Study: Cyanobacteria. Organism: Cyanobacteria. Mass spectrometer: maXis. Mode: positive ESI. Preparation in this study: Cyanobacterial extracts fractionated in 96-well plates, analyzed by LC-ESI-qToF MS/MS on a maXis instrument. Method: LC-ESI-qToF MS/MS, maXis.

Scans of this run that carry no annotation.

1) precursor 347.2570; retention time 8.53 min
peakList <- data.frame(mz = c(183.069, 199.220, 226.084, 228.940, 233.221, 237.143, 280.064, 283.126, 305.184, 305.250, 312.719, 313.212, 328.207, 345.151, 345.244, 347.254),
  intensity = c(5, 7, 7, 8, 7, 6, 7, 6, 9, 6, 6, 5, 5, 11, 12, 100))

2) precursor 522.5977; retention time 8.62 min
peakList <- data.frame(mz = c(231.126, 251.104, 254.113, 260.934, 268.293, 291.241, 292.932, 320.845, 369.047, 415.059, 434.376, 441.268, 442.695, 449.944, 477.299, 479.745, 489.492, 502.302, 503.302, 505.429, 519.717, 519.822, 520.194, 520.248, 520.293, 520.510, 520.577, 522.598),
  intensity = c(6, 5, 6, 5, 5, 6, 5, 6, 5, 6, 5, 6, 6, 4, 4, 5, 5, 5, 9, 4, 5, 7, 4, 5, 4, 4, 10, 100))

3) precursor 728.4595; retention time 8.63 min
peakList <- data.frame(mz = c(162.102, 273.143, 348.749, 375.752, 424.888, 432.921, 444.218, 447.229, 448.216, 458.350, 480.893, 481.840, 530.859, 540.164, 551.449, 605.350, 695.325, 709.879, 715.458, 724.451, 724.577, 725.335, 725.397, 725.465, 725.608, 726.392, 726.479, 728.455),
  intensity = c(6, 5, 6, 5, 5, 5, 5, 6, 8, 6, 7, 5, 5, 5, 5, 5, 6, 5, 5, 14, 5, 8, 12, 25, 5, 5, 9, 100))

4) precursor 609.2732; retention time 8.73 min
peakList <- data.frame(mz = c(155.993, 167.174, 370.195, 394.171, 419.189, 419.226, 435.218, 449.232, 450.240, 451.244, 461.193, 463.209, 464.213, 477.231, 478.233, 521.219, 522.233, 533.270, 536.226, 537.232, 537.276, 549.248, 550.258, 551.257, 552.266, 591.259, 607.418, 609.271),
  intensity = c(5, 5, 4, 4, 4, 4, 4, 9, 9, 4, 4, 5, 4, 14, 7, 8, 4, 7, 4, 5, 6, 6, 40, 18, 7, 4, 4, 100))

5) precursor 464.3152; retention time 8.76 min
peakList <- data.frame(mz = c(91.053, 155.099, 162.138, 190.047, 224.836, 259.945, 273.176, 275.113, 285.224, 311.239, 313.258, 313.751, 322.233, 324.269, 349.113, 375.151, 379.264, 382.312, 383.311, 403.835, 404.343, 405.292, 406.150, 457.524, 458.205, 461.222, 461.340, 464.313),
  intensity = c(3, 3, 3, 4, 4, 3, 3, 4, 4, 6, 3, 4, 4, 4, 3, 4, 3, 18, 6, 4, 5, 4, 3, 3, 4, 4, 4, 100))

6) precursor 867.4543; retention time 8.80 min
peakList <- data.frame(mz = c(50.927, 219.157, 226.952, 269.956, 339.283, 358.260, 389.887, 407.233, 426.119, 437.182, 459.040, 496.014, 522.590, 545.119, 553.251, 554.275, 627.505, 659.890, 660.984, 696.307, 724.345, 728.484, 735.857, 793.379, 864.466, 864.631, 865.357, 867.442),
  intensity = c(9, 9, 21, 9, 9, 10, 9, 10, 9, 17, 9, 9, 15, 10, 26, 9, 10, 9, 12, 9, 9, 10, 16, 25, 10, 13, 13, 100))

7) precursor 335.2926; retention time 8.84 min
peakList <- data.frame(mz = c(129.984, 183.037, 198.979, 209.151, 224.872, 251.161, 259.871, 260.865, 262.147, 265.957, 266.906, 269.170, 279.192, 279.232, 291.139, 291.163, 293.221, 300.867, 303.895, 313.201, 320.107, 333.111, 333.144, 333.232, 333.275, 333.327, 335.293),
  intensity = c(6, 7, 5, 5, 5, 5, 5, 6, 7, 5, 5, 5, 5, 5, 7, 5, 7, 5, 5, 7, 5, 4, 5, 7, 6, 12, 100))

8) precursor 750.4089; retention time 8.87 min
peakList <- data.frame(mz = c(226.950, 251.126, 252.165, 271.051, 362.932, 438.214, 441.298, 455.261, 469.919, 577.445, 683.427, 684.415, 709.379, 710.384, 710.483, 711.379, 712.381, 713.385, 746.596, 747.396, 748.436, 750.399),
  intensity = c(14, 3, 2, 2, 2, 2, 6, 2, 2, 2, 2, 2, 100, 50, 2, 53, 22, 5, 2, 2, 3, 4))

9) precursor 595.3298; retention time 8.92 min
peakList <- data.frame(mz = c(105.066, 120.076, 164.105, 227.223, 229.057, 327.225, 398.894, 421.235, 422.243, 434.694, 435.244, 436.270, 476.257, 479.443, 481.236, 490.254, 493.251, 494.271, 508.139, 522.300, 523.325, 535.299, 549.273, 566.481, 567.288, 593.368, 593.467, 595.327),
  intensity = c(5, 6, 7, 7, 6, 7, 8, 17, 12, 8, 8, 7, 7, 5, 7, 5, 7, 13, 7, 20, 7, 10, 5, 6, 12, 9, 22, 100))

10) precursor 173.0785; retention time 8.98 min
peakList <- data.frame(mz = c(128.951, 158.962),
  intensity = c(100, 95))

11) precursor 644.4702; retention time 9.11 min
peakList <- data.frame(mz = c(127.035, 158.969, 173.081, 175.001, 201.124, 226.949, 271.082, 288.924, 319.215, 329.190, 345.122, 347.129, 356.910, 358.206, 434.329, 437.887, 441.298, 442.865, 512.175, 513.902, 581.817, 615.863, 640.408, 641.344, 641.415, 641.514, 642.515, 644.470),
  intensity = c(10, 22, 16, 11, 11, 22, 14, 10, 9, 9, 9, 9, 9, 9, 9, 10, 11, 25, 9, 10, 10, 9, 12, 10, 16, 58, 49, 100))

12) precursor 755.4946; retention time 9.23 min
peakList <- data.frame(mz = c(99.085, 170.039, 185.081, 226.952, 276.955, 327.074, 337.113, 347.100, 367.248, 385.232, 402.229, 413.209, 443.214, 461.371, 541.303, 597.356, 655.314, 695.410, 709.370, 710.382, 711.377, 712.388, 713.388, 714.362, 751.482, 751.492, 752.513, 755.490),
  intensity = c(8, 7, 7, 17, 7, 6, 6, 8, 7, 6, 7, 7, 7, 7, 12, 9, 9, 8, 9, 23, 59, 29, 9, 7, 8, 9, 10, 100))
